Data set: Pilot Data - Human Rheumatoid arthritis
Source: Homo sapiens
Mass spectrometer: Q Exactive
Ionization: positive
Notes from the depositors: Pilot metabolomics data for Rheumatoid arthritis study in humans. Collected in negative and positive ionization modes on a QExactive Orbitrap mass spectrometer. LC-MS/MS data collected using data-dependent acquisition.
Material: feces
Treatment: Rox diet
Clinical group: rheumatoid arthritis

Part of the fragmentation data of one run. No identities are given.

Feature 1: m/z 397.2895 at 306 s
dominant, over 50%: m/z 397.291
minor, 5 to 20%: m/z 95.086 107.085 118.050 147.117 187.148 189.164 333.174 379.314
trace, up to 5%: m/z 81.070 107.896 125.836 131.083 173.133 203.181 393.977

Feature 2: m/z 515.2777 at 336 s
dominant, over 50%: m/z 203.021 415.215
major, 20 to 50%: m/z 469.245
minor, 5 to 20%: m/z 185.011 189.006 204.850 285.116 339.162 399.184 411.185 413.199 433.226 449.217
trace, up to 5%: m/z 58.993 62.041

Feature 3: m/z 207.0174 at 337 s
dominant, over 50%: m/z 115.964
major, 20 to 50%: m/z 133.975
minor, 5 to 20%: m/z 156.991 165.991 184.002
trace, up to 5%: m/z 116.972 147.117

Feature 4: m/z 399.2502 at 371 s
dominant, over 50%: m/z 399.251
major, 20 to 50%: m/z 317.178
minor, 5 to 20%: m/z 115.964 125.020 125.953 283.006 285.168 335.188
trace, up to 5%: m/z 56.965

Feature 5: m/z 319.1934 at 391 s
dominant, over 50%: m/z 319.195
minor, 5 to 20%: m/z 56.965 67.055 81.070 113.059 196.214
trace, up to 5%: m/z 64.030

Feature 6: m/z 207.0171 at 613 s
dominant, over 50%: m/z 115.964
major, 20 to 50%: m/z 133.975
minor, 5 to 20%: m/z 156.991 165.991 184.001
trace, up to 5%: m/z 116.972 124.087 148.087 165.113

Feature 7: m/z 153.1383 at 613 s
dominant, over 50%: m/z 153.139
minor, 5 to 20%: m/z 89.002 98.007
trace, up to 5%: m/z 70.942 79.997 88.004 97.010 100.014 101.011 107.012 109.019 110.016 111.969 112.018 115.964 117.959 129.979 135.970 140.975
